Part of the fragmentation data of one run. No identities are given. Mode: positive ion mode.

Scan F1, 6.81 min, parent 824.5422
mz_values: [255.2316,256.2350,257.2382,595.3261,596.3367,820.5893,821.5920,824.5430]
intensity_values: [0.03,0.02,0.01,0.03,0.01,0.02,0.01,1.00]

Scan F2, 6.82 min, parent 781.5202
mz_values: [779.5138,781.5200]
intensity_values: [1.00,0.10]

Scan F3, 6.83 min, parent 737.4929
mz_values: [735.4868,737.4929]
intensity_values: [1.00,0.11]

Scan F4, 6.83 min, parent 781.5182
mz_values: [779.5134,781.5204]
intensity_values: [1.00,0.11]

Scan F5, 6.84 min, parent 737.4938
mz_values: [735.4875,737.4945]
intensity_values: [1.00,0.11]

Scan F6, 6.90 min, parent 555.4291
mz_values: [89.0597,133.0856,255.2319,256.2355,537.3998,538.4042,555.4285]
intensity_values: [0.04,0.03,1.00,0.17,0.17,0.05,0.07]

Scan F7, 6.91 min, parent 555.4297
mz_values: [89.0597,133.0862,255.2319,256.2347,537.3998,538.4047,555.4297]
intensity_values: [0.03,0.03,1.00,0.17,0.16,0.04,0.07]

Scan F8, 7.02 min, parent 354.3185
mz_values: [75.0255,77.0070,107.0520,113.0799,115.0580,117.0725,125.1352,131.0887,313.3002,331.3035,332.3112,333.3040,349.3116,354.3143]
intensity_values: [0.20,0.10,0.08,0.10,0.08,0.15,0.08,0.25,0.21,1.00,0.11,0.14,0.22,0.49]

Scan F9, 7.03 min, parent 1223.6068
mz_values: [133.1058,167.0879,175.1194,755.1967,983.4708,984.5413,1094.5364,1103.5957,1104.5433,1104.5868,1164.5751,1220.6848,1221.6167,1221.7448]
intensity_values: [0.62,0.62,0.59,0.71,0.62,1.00,0.59,0.62,0.56,0.65,0.71,0.65,0.60,0.73]

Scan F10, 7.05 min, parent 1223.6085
mz_values: [159.1200,183.1146,234.1345,425.1611,444.3442,542.4415,559.3285,864.4590,923.5110,1103.5802,1201.5409,1206.6770,1221.6199,1223.6147]
intensity_values: [0.16,0.10,0.08,0.11,0.10,0.10,0.08,0.09,0.10,0.09,0.08,0.09,0.12,1.00]

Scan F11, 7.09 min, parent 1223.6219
mz_values: [322.1728,437.3888,625.3234,892.0427,965.9497,1048.6204,1055.5367,1104.5994,1159.6663,1163.6119,1164.6118,1219.6823,1220.6747,1223.6227]
intensity_values: [0.07,0.07,0.08,0.07,0.07,0.07,0.07,0.08,0.08,0.10,0.10,0.08,0.13,1.00]

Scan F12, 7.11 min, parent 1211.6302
mz_values: [223.1504,244.1269,792.5168,969.5546,1031.5568,1089.6232,1091.5354,1091.5856,1151.6095,1207.6055,1207.6583,1208.6263,1209.6385,1211.6240]
intensity_values: [0.11,0.09,0.09,0.12,0.12,0.14,0.11,0.17,0.14,0.09,0.14,0.16,0.71,1.00]

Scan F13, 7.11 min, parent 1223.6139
mz_values: [171.1242,216.1819,217.1185,618.3085,623.8965,864.4832,1015.4493,1044.5675,1103.5671,1163.5985,1164.6107,1165.6138,1220.5698,1223.6166]
intensity_values: [0.10,0.12,0.08,0.10,0.09,0.12,0.08,0.10,0.16,0.17,0.14,0.12,0.09,1.00]

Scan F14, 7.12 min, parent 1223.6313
mz_values: [189.1665,239.1355,863.4797,923.5293,984.5286,1039.1838,1044.5631,1053.6227,1103.5624,1163.5839,1164.6677,1166.6342,1220.6411,1221.6345]
intensity_values: [0.32,0.27,0.46,0.27,0.27,0.34,0.35,0.33,0.56,1.00,0.32,0.35,0.35,0.36]

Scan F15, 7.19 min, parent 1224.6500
mz_values: [168.0374,168.0771,188.0888,242.2815,412.7434,606.4046,618.4070,745.7656,764.7895,897.7947,1044.5547,1163.5953,1221.6353,1221.8064]
intensity_values: [0.40,0.33,0.49,0.43,0.36,0.48,0.34,0.37,0.34,0.34,0.46,1.00,0.50,0.40]

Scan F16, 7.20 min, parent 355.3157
mz_values: [93.0358,99.0625,109.1020,113.0766,117.0721,127.1120,131.0894,313.2955,314.2941,331.3025,332.3001,333.3136,349.3157,355.3163]
intensity_values: [0.06,0.09,0.06,0.09,0.21,0.09,0.20,0.21,0.09,1.00,0.29,0.09,0.19,0.14]

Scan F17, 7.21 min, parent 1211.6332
mz_values: [161.1306,971.5172,972.5341,1091.5747,1093.5795,1097.6141,1142.4625,1149.6344,1151.6027,1152.5908,1154.2345,1208.6891,1209.6461,1211.6195]
intensity_values: [0.07,0.10,0.07,0.10,0.07,0.07,0.07,0.07,0.11,0.16,0.07,0.08,0.42,1.00]

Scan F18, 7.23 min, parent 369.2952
mz_values: [93.0682,106.0855,147.1145,202.8752,241.1780,247.8555,337.8356,344.2721,367.2837,367.3284,369.2975]
intensity_values: [0.06,0.05,0.04,0.04,0.05,0.04,0.07,0.08,0.07,0.04,1.00]

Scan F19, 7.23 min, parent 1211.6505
mz_values: [175.1473,791.4684,1029.5774,1031.5541,1089.3962,1089.5543,1091.5677,1091.6150,1149.6123,1151.6053,1207.6364,1208.6318,1208.7087,1209.6470]
intensity_values: [0.23,0.24,0.27,0.40,0.23,0.22,0.29,0.29,0.29,0.49,0.33,0.22,0.25,1.00]

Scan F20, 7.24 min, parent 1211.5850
mz_values: [133.0837,186.1355,851.5026,972.5395,1031.5696,1032.5493,1089.6188,1091.5621,1092.5903,1149.6440,1151.5994,1152.6215,1208.7013,1209.6394]
intensity_values: [0.14,0.20,0.14,0.20,0.16,0.21,0.16,0.23,0.16,0.16,0.45,0.15,0.21,1.00]

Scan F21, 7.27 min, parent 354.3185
mz_values: [83.0865,111.1156,113.0760,135.0795,147.0856,260.0373,313.2958,319.2397,321.3293,331.3037,332.3040,349.3165,350.3168,354.3184]
intensity_values: [0.11,0.13,0.16,0.10,0.17,0.10,0.27,0.10,0.10,1.00,0.37,0.25,0.12,0.81]

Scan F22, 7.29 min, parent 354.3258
mz_values: [75.0265,79.0243,93.0366,101.0425,109.1051,113.0795,117.0559,147.0860,301.2909,313.2924,331.3028,332.2991,338.3461,354.3223]
intensity_values: [0.13,0.10,0.08,0.11,0.10,0.15,0.08,0.13,0.08,0.18,1.00,0.18,0.23,0.51]

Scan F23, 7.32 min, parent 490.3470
mz_values: [89.0610,111.1175,133.0879,138.1396,172.1341,177.1105,199.1652,239.2357,283.2624,284.2737,441.2504,487.2813,488.2906,488.7936]
intensity_values: [0.07,0.04,0.04,0.03,0.03,0.06,0.04,0.08,1.00,0.21,0.03,0.04,0.08,0.03]

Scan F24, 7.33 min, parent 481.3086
mz_values: [89.0600,95.0860,131.0676,133.0853,155.0982,177.1109,221.1431,239.2376,283.2625,284.2667,285.2703,470.3162,478.8326,481.3075]
intensity_values: [0.08,0.01,0.01,0.10,0.01,0.06,0.02,0.02,0.34,0.09,0.01,0.02,0.01,1.00]

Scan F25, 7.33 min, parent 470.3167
mz_values: [85.0998,89.0623,97.1037,120.0771,133.0860,144.0746,210.1127,212.9474,239.2401,283.2618,284.2689,351.2136,467.5312,470.3110]
intensity_values: [0.04,0.03,0.06,0.03,0.05,0.03,0.03,0.03,0.08,1.00,0.19,0.04,0.06,0.12]

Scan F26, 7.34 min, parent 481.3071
mz_values: [80.0544,87.0424,89.0610,133.0863,177.1144,188.1044,221.1414,239.2397,283.2628,284.2671,285.2723,470.3150,479.3486,481.3082]
intensity_values: [0.01,0.01,0.03,0.05,0.02,0.01,0.01,0.01,0.29,0.04,0.01,0.01,0.01,1.00]

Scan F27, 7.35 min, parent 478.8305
mz_values: [87.0439,89.0596,133.0873,200.1759,210.1288,239.2368,255.2320,265.1729,283.2647,284.2691,285.2656,307.2156,373.2597,470.3216]
intensity_values: [0.04,0.14,0.14,0.03,0.03,0.09,0.03,0.04,1.00,0.17,0.03,0.03,0.04,0.05]

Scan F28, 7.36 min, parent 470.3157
mz_values: [83.0840,89.0630,95.0845,123.1193,133.0905,144.0797,188.1013,221.1390,232.1280,237.0914,281.8990,283.2646,284.2679,470.3100]
intensity_values: [0.06,0.11,0.10,0.05,0.07,0.08,0.12,0.06,0.06,0.06,0.06,1.00,0.26,0.14]

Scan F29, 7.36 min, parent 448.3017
mz_values: [83.0870,85.1024,98.9811,116.9956,133.0845,188.1013,230.1756,239.2356,281.1517,283.2639,284.2674,285.2742,329.1867,389.2617]
intensity_values: [0.14,0.12,0.11,0.10,0.15,0.08,0.08,0.23,0.10,1.00,0.19,0.11,0.08,0.13]

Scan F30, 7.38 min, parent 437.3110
mz_values: [89.0596,98.9847,116.9938,133.0868,151.1499,177.1124,183.0798,221.1426,239.2375,283.2652,284.2676,377.2696,378.2688,435.3051]
intensity_values: [0.26,0.45,0.08,0.61,0.08,0.19,0.07,0.14,0.08,1.00,0.11,0.12,0.08,0.16]

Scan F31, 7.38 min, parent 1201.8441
mz_values: [100.0850,219.1163,227.1820,279.1716,303.7162,463.3155,489.2876,517.6210,707.4058,852.5737,1023.5525,1079.1378,1197.8550,1201.8411]
intensity_values: [0.03,0.05,0.04,0.03,0.04,0.06,0.03,0.04,0.04,0.04,0.03,0.03,0.05,1.00]

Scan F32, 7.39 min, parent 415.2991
mz_values: [88.0476,89.0622,111.0718,113.1329,119.0887,123.1212,133.0872,139.1532,177.1105,283.2643,284.2495,373.3204,412.2641,412.7612]
intensity_values: [0.05,0.19,0.06,0.07,0.08,0.08,0.23,0.06,0.05,1.00,0.05,0.06,0.06,0.06]

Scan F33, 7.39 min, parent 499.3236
mz_values: [135.1159,143.0949,165.1689,175.1019,227.2028,235.9077,310.3125,321.2815,322.2852,441.3270,495.4437,497.2928,497.3358,499.3236]
intensity_values: [0.06,0.06,0.07,0.06,0.05,0.05,0.05,0.05,0.08,0.06,0.07,0.07,0.09,1.00]

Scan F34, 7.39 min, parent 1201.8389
mz_values: [155.0700,186.1437,292.2155,367.2505,415.2165,579.8794,630.7696,1081.5732,1083.6113,1141.6060,1197.9092,1198.7001,1198.8811,1201.8390]
intensity_values: [0.04,0.05,0.05,0.04,0.04,0.05,0.06,0.04,0.05,0.07,0.07,0.07,0.07,1.00]

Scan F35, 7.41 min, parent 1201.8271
mz_values: [135.1134,176.1315,225.1253,318.2155,328.1824,349.2871,385.3160,418.2875,717.5249,982.3712,1046.6298,1199.7460,1199.9205,1201.8340]
intensity_values: [0.04,0.05,0.05,0.05,0.05,0.05,0.05,0.05,0.05,0.05,0.05,0.05,0.06,1.00]

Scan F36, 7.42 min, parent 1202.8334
mz_values: [171.1125,176.1351,372.2430,384.2835,506.3430,513.1573,684.4691,899.5417,929.5646,1105.5188,1143.6187,1199.8293,1200.8331,1202.8353]
intensity_values: [0.11,0.12,0.14,0.12,0.12,0.10,0.14,0.11,0.10,0.10,0.10,0.20,0.10,1.00]

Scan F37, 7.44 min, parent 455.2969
mz_values: [79.0514,121.1015,125.0333,143.1129,166.0840,259.1071,283.2574,287.2756,309.2781,325.2053,336.0560,452.5053,453.3083,455.3003]
intensity_values: [0.10,0.14,0.11,0.14,0.08,0.09,0.17,0.06,0.09,0.10,0.08,0.08,0.14,1.00]

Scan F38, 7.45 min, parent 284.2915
mz_values: [85.1015,88.0766,109.1012,115.0620,125.1341,173.1313,284.2954]
intensity_values: [0.19,0.15,0.12,0.11,0.17,0.19,1.00]

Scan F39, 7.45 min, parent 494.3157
mz_values: [121.0799,224.1660,255.2309,283.1679,283.2674,284.2667,309.2399,309.2776,310.2753,353.3123,360.1585,473.1590,491.3260,494.3219]
intensity_values: [0.11,0.08,0.13,0.08,1.00,0.65,0.10,0.28,0.08,0.10,0.10,0.09,0.12,0.34]

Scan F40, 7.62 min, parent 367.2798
mz_values: [95.0731,108.0883,137.1303,151.0235,166.1610,177.1638,183.1800,184.8862,201.0152,240.2273,285.0056,365.1334,365.2781,367.2773]
intensity_values: [0.05,0.04,0.05,0.06,0.09,0.05,0.05,0.04,0.05,0.04,0.05,0.04,0.05,1.00]

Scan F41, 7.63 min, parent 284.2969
mz_values: [83.0519,89.0620,101.0693,133.0849,165.1636,167.1420,204.1507,282.2483,282.7006,284.2928]
intensity_values: [0.06,0.05,0.05,0.08,0.07,0.04,0.06,0.05,0.04,1.00]

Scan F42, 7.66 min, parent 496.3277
mz_values: [87.0422,89.0584,91.0678,115.0773,144.0817,147.1201,166.0897,247.0639,265.1684,333.1824,435.3024,468.3263,494.5686,496.3306]
intensity_values: [0.08,0.13,0.09,0.14,0.11,0.09,0.12,0.09,0.08,0.09,0.13,0.09,0.53,1.00]

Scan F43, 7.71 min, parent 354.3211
mz_values: [75.0263,113.0848,131.0864,135.1128,149.1301,275.2394,286.2701,313.2905,314.2858,331.2993,332.3079,332.3404,349.3128,354.3198]
intensity_values: [0.17,0.15,0.31,0.12,0.17,0.09,0.10,0.35,0.16,1.00,0.56,0.12,0.13,0.75]

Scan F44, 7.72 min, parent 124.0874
mz_values: [83.0600,122.0951,124.0868]
intensity_values: [0.03,0.03,1.00]

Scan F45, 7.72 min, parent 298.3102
mz_values: [83.0865,102.0855,105.0432,233.2252,256.2591,261.2675,298.3122]
intensity_values: [0.13,0.08,0.08,0.06,0.08,0.09,1.00]

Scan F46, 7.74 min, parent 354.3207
mz_values: [77.0057,93.0373,95.0188,99.0639,103.0578,117.0739,131.0856,135.0833,149.1027,313.2925,331.3017,332.3070,349.3118,354.3192]
intensity_values: [0.10,0.13,0.06,0.07,0.09,0.07,0.07,0.09,0.08,0.28,1.00,0.25,0.23,0.66]

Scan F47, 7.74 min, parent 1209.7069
mz_values: [169.1019,177.1638,558.3544,777.9714,971.6195,1053.6853,1054.6941,1055.6833,1147.6260,1149.6311,1150.6312,1205.6827,1206.7900,1207.7030]
intensity_values: [0.45,0.40,0.46,0.46,0.42,1.00,0.70,0.42,0.40,0.45,0.39,0.58,0.52,0.45]

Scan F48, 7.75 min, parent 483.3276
mz_values: [99.0427,107.0841,149.1285,153.1624,182.1621,230.2328,287.1774,365.1971,368.2179,372.8511,437.3257,440.9138,481.3506,483.3290]
intensity_values: [0.06,0.08,0.07,0.07,0.07,0.07,0.08,0.08,0.11,0.08,0.07,0.06,0.73,1.00]

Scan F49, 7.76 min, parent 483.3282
mz_values: [87.0449,88.0474,133.0893,159.1180,241.0513,285.2710,319.2992,325.9174,461.0121,480.4690,480.5446,481.3490,481.5352,483.3281]
intensity_values: [0.07,0.09,0.10,0.06,0.10,0.07,0.07,0.07,0.10,0.07,0.12,0.93,0.07,1.00]

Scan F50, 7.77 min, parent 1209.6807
mz_values: [171.1130,291.2131,311.2892,647.4944,909.5742,970.6047,1053.6863,1054.6975,1089.6182,1148.6890,1149.6643,1150.6620,1207.6915,1209.6830]
intensity_values: [0.20,0.17,0.18,0.16,0.14,0.14,0.68,0.42,0.19,0.18,0.18,0.19,0.31,1.00]

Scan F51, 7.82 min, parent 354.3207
mz_values: [75.0287,77.0060,95.0160,117.0726,131.0887,147.0860,289.2497,295.2827,313.2902,314.2855,331.3038,332.3022,349.3161,354.3191]
intensity_values: [0.09,0.07,0.10,0.08,0.07,0.10,0.05,0.08,0.18,0.05,1.00,0.15,0.07,0.48]

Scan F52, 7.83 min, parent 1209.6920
mz_values: [79.0571,169.1038,920.1422,1055.7025,1056.7100,1057.6890,1057.7407,1149.6489,1150.6556,1151.6658,1205.6824,1206.7437,1207.6747,1209.6831]
intensity_values: [0.12,0.12,0.14,0.99,1.00,0.23,0.13,0.26,0.23,0.15,0.17,0.20,0.26,0.81]

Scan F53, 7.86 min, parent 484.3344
mz_values: [89.0611,109.1012,117.0871,133.0868,137.1306,147.1040,167.1470,210.0782,267.2672,311.2937,312.3027,341.3154,482.3718,482.5485]
intensity_values: [0.13,0.06,0.06,0.05,0.09,0.06,0.07,0.07,0.09,1.00,0.16,0.05,0.08,0.06]

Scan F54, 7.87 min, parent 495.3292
mz_values: [83.0863,87.0432,89.0596,95.0853,109.1021,131.0688,133.0871,177.1113,221.1381,309.1945,311.2940,312.2973,313.2996,495.3236]
intensity_values: [0.02,0.02,0.21,0.02,0.03,0.02,0.27,0.12,0.05,0.03,0.94,0.22,0.02,1.00]

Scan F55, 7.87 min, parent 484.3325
mz_values: [89.0595,95.0866,113.1255,133.0892,166.0945,177.1145,188.1050,221.1410,249.2570,267.2698,311.2946,312.2931,414.2437,421.2408]
intensity_values: [0.07,0.05,0.05,0.06,0.07,0.06,0.10,0.05,0.05,0.09,1.00,0.15,0.05,0.06]

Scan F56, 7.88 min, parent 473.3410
mz_values: [83.0842,85.1007,89.0605,95.0865,99.1163,117.0891,133.0858,177.1107,178.1138,221.1335,311.2952,312.2975,313.3025,471.3312]
intensity_values: [0.05,0.04,0.28,0.04,0.04,0.05,0.23,0.11,0.05,0.05,1.00,0.30,0.07,0.07]

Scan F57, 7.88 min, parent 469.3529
mz_values: [83.0896,97.1042,121.1033,133.0835,137.1359,155.0958,177.1131,273.2437,311.2961,312.2978,466.5353,467.3260,467.5345,469.3501]
intensity_values: [0.12,0.12,0.10,0.11,0.11,0.11,0.22,0.16,1.00,0.14,0.84,0.11,0.41,0.78]

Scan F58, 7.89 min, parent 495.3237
mz_values: [87.0453,89.0606,95.0859,133.0857,177.1121,199.1241,221.1392,265.1629,267.2678,311.2952,312.2981,493.3356,495.3228]
intensity_values: [0.02,0.11,0.01,0.08,0.06,0.01,0.03,0.01,0.01,0.57,0.12,0.01,1.00]

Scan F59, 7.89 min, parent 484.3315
mz_values: [81.0691,89.0605,95.0854,133.0867,134.0946,144.0793,166.0934,177.1080,188.1018,223.1409,233.1649,267.2643,311.2960,312.2979]
intensity_values: [0.05,0.06,0.03,0.10,0.02,0.04,0.04,0.02,0.02,0.02,0.03,0.06,1.00,0.15]

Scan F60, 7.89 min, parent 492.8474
mz_values: [87.0426,89.0595,133.0869,146.0903,177.1105,210.1155,218.1838,221.1409,255.1523,267.2688,311.2951,312.2970,313.2982,445.7343]
intensity_values: [0.08,0.17,0.17,0.04,0.11,0.07,0.05,0.06,0.05,0.08,1.00,0.14,0.07,0.05]

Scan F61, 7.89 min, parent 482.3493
mz_values: [85.1012,89.0620,97.0965,133.0854,177.1117,210.1138,267.2670,303.2893,311.2953,312.3004,439.3698,463.3924,480.2830,480.5473]
intensity_values: [0.06,0.08,0.05,0.08,0.04,0.06,0.05,0.03,1.00,0.16,0.04,0.06,0.03,0.04]

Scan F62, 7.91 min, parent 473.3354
mz_values: [87.0428,89.0597,133.0873,175.1527,177.1135,221.1363,239.1475,267.2738,311.2955,311.3738,312.2981,419.2351,457.2910,471.3289]
intensity_values: [0.05,0.27,0.17,0.03,0.19,0.06,0.06,0.04,1.00,0.04,0.41,0.05,0.04,0.07]

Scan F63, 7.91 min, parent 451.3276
mz_values: [81.0711,87.0478,89.0603,98.9836,102.0679,133.0884,177.1126,183.1734,187.0337,221.1338,223.1427,267.2655,311.2956,312.3019]
intensity_values: [0.04,0.05,0.30,0.06,0.07,0.21,0.12,0.07,0.03,0.05,0.04,0.10,1.00,0.11]

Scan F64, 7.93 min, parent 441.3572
mz_values: [87.0462,133.9351,171.1380,267.2663,311.2935,312.2980,313.3054,314.2978,324.1060,415.3669,423.1993,438.4972,439.5038,441.3531]
intensity_values: [0.05,0.05,0.05,0.04,0.29,0.09,0.05,0.04,0.04,0.04,0.05,0.11,0.11,1.00]

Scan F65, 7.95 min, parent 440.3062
mz_values: [87.0391,95.0866,109.1023,167.1841,176.0863,267.2656,304.1841,311.2673,311.2946,312.3020,321.1649,384.1050,438.2906,438.5005]
intensity_values: [0.28,0.22,0.69,0.28,0.34,0.41,0.21,0.27,0.54,0.49,0.21,0.23,0.21,1.00]

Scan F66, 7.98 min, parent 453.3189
mz_values: [98.9864,176.9344,210.0723,233.1762,268.2983,284.2612,394.2262,427.3086,433.3393,451.2874,451.8007,453.3193]
intensity_values: [0.10,0.05,0.07,0.07,0.09,0.06,0.06,0.06,0.07,0.12,0.08,1.00]

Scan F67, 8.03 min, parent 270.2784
mz_values: [269.1364,269.1815,270.2454,270.2802,270.3164]
intensity_values: [0.07,0.05,0.09,0.59,1.00]

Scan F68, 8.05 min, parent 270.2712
mz_values: [83.0862,121.1012,148.0847]
intensity_values: [1.00,0.37,0.43]

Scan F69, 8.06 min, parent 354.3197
mz_values: [75.0261,99.0616,113.0316,113.0748,117.0738,131.0870,147.0826,149.0996,295.2805,313.2884,331.3023,332.3031,349.3069,354.3188]
intensity_values: [0.14,0.13,0.07,0.08,0.17,0.10,0.18,0.15,0.08,0.42,1.00,0.31,0.10,0.56]

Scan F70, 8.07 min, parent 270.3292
mz_values: [100.0893,124.0875,165.8286,172.0843,188.1136,210.1977,227.2602,229.9593,266.7723]
intensity_values: [0.64,0.55,0.49,0.72,0.77,0.45,1.00,0.45,0.45]

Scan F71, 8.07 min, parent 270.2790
mz_values: [83.0862,85.0996,86.1045,168.1364,189.1614,216.2156,254.1650,254.2440,270.2809]
intensity_values: [0.04,0.05,0.05,0.05,0.04,0.04,0.03,0.04,1.00]

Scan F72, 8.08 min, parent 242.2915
mz_values: [85.0980,198.1041,218.8649,226.0406]
intensity_values: [1.00,0.72,0.66,0.59]

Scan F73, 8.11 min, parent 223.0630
mz_values: [121.1013,154.0413,156.9813,161.0849,161.9075,177.9549,178.1174,191.9960,194.9844,200.9736,207.0314,209.0101,214.9854,223.0610]
intensity_values: [0.14,0.11,0.11,0.13,0.17,0.18,0.17,0.11,0.13,0.19,0.11,0.13,0.11,1.00]

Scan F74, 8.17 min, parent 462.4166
mz_values: [101.0622,123.1165,126.0274,194.0787,195.1215,225.0443,233.1897,311.2941,312.2968,313.3056,389.2482,400.3172,417.3572,447.3871]
intensity_values: [0.03,0.04,0.03,0.04,0.04,0.03,0.04,1.00,0.28,0.04,0.04,0.04,0.04,0.03]

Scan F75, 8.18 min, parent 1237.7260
mz_values: [147.1143,464.3356,551.4446,559.8455,736.9998,815.5884,999.6135,1000.0946,1059.6591,1082.7412,1177.6907,1205.6963,1234.7603,1235.7269]
intensity_values: [0.24,0.22,0.27,0.23,0.23,0.24,0.22,0.26,0.27,0.42,0.25,0.23,0.23,1.00]

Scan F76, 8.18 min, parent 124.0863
mz_values: [83.0612,124.0868]
intensity_values: [0.02,1.00]

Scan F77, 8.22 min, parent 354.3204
mz_values: [77.0057,95.0137,107.0530,113.0765,117.0710,131.0884,135.0829,147.0816,149.0984,313.2921,331.3026,332.3044,338.3404,354.3191]
intensity_values: [0.14,0.19,0.11,0.16,0.24,0.20,0.14,0.11,0.10,0.34,1.00,0.26,0.13,0.34]

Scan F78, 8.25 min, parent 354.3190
mz_values: [77.0044,93.0353,113.0776,117.0742,125.1302,131.0876,147.0853,312.3239,313.2860,314.2961,331.3018,332.3025,349.3126,354.3210]
intensity_values: [0.13,0.11,0.14,0.17,0.11,0.15,0.19,0.09,0.31,0.07,1.00,0.39,0.10,0.50]

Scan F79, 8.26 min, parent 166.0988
mz_values: [83.0588,124.0872,125.0788,126.9735,136.0670,148.0914,166.0989]
intensity_values: [0.09,0.67,0.15,0.05,0.07,0.07,1.00]

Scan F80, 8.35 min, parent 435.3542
mz_values: [98.9846,116.9914,137.0597,169.0281,197.0093,199.0130,213.0045,214.9850,229.0058,267.1762,269.0407,281.0546,351.1877,433.2940]
intensity_values: [1.00,0.17,0.04,0.04,0.07,0.04,0.05,0.06,0.05,0.13,0.04,0.04,0.04,0.07]

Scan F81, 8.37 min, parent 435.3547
mz_values: [85.1001,98.9842,115.0852,116.9952,194.9946,196.9873,197.0116,198.9904,200.9886,267.1730,294.6838,302.2072,376.2107,433.3037]
intensity_values: [0.06,1.00,0.03,0.17,0.03,0.03,0.04,0.03,0.04,0.04,0.03,0.02,0.03,0.13]

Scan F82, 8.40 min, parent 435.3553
mz_values: [95.0863,98.9634,98.9844,116.9944,180.9866,194.9952,196.9703,198.0098,217.0085,235.0466,265.0882,267.1735,299.0852,433.3004]
intensity_values: [0.05,0.04,1.00,0.12,0.05,0.06,0.06,0.04,0.07,0.05,0.05,0.10,0.06,0.24]

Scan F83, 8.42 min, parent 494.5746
mz_values: [83.0847,89.0570,97.0963,108.0930,137.0122,178.1121,267.1617,339.1980,359.4307,442.7763,453.3383,492.2440,492.5525,494.5684]
intensity_values: [0.04,0.04,0.04,0.04,0.05,0.04,0.05,0.04,0.05,0.04,0.05,0.05,0.12,1.00]

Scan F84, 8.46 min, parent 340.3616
mz_values: [83.0876,85.0993,95.0213,111.0794,125.0983,152.0565,178.1625,210.2036,223.2041,284.2983,304.3111,321.3149,338.3413,340.3591]
intensity_values: [0.13,0.10,0.09,0.11,0.09,0.09,0.13,0.10,0.13,0.13,0.10,0.33,1.00,0.35]

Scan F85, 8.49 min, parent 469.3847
mz_values: [87.0453,162.1284,177.1116,246.0779,283.2676,285.0261,336.1582,387.3693,423.8285,466.2996,466.5357,467.3328,467.5349,469.3840]
intensity_values: [0.04,0.04,0.04,0.04,0.05,0.06,0.04,0.05,0.05,0.04,0.26,0.29,0.18,1.00]

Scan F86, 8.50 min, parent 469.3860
mz_values: [149.1344,203.0296,212.0530,333.1825,345.2041,384.7285,437.2496,448.6970,466.4552,466.5326,467.2605,467.3308,467.5468,469.3862]
intensity_values: [0.02,0.02,0.02,0.02,0.02,0.02,0.03,0.02,0.02,0.24,0.04,0.16,0.10,1.00]

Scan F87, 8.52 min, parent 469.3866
mz_values: [153.0031,157.8778,180.9819,215.2549,218.9376,240.1635,242.2905,261.2256,369.1891,433.3599,466.5361,467.3348,467.5382,469.3896]
intensity_values: [0.03,0.03,0.02,0.03,0.03,0.03,0.03,0.04,0.04,0.03,0.43,0.14,0.28,1.00]

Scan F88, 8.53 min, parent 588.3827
mz_values: [89.0617,115.0762,115.1039,117.0898,204.1529,227.2005,228.2043,229.1485,346.3551,415.3314,558.0125,585.4154,586.4091,588.3836]
intensity_values: [0.10,0.10,0.07,0.09,0.11,1.00,0.09,0.08,0.07,0.07,0.07,0.11,0.13,0.50]

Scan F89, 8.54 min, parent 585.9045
mz_values: [87.0424,89.0623,99.1174,133.0868,146.1115,227.1991,228.2041,283.2613,303.1783,347.3314,506.3296,559.3686,567.5786,585.9102]
intensity_values: [0.10,0.08,0.08,0.09,0.07,1.00,0.14,0.09,0.08,0.10,0.08,0.07,0.08,0.19]

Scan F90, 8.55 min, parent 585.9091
mz_values: [117.0936,175.1271,200.1381,227.1989,228.1927,256.2163,405.3832,419.2223,557.3716,558.0190,579.8008,583.3783,583.4302,584.3940]
intensity_values: [0.08,0.10,0.12,1.00,0.12,0.08,0.08,0.08,0.11,0.13,0.09,0.11,0.12,0.11]

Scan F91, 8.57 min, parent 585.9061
mz_values: [97.0656,109.1026,115.1116,117.0903,175.1419,183.1741,227.1993,228.2046,283.2597,405.3852,558.0220,574.9392,577.8282,585.9009]
intensity_values: [0.09,0.14,0.12,0.12,0.10,0.14,1.00,0.20,0.10,0.12,0.10,0.11,0.09,0.12]

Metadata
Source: Homo sapiens
Instrument: maXis
Study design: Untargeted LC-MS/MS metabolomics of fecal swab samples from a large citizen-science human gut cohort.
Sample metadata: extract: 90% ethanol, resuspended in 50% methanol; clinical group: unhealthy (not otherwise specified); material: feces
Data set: AmericanGut3K dataset
Repository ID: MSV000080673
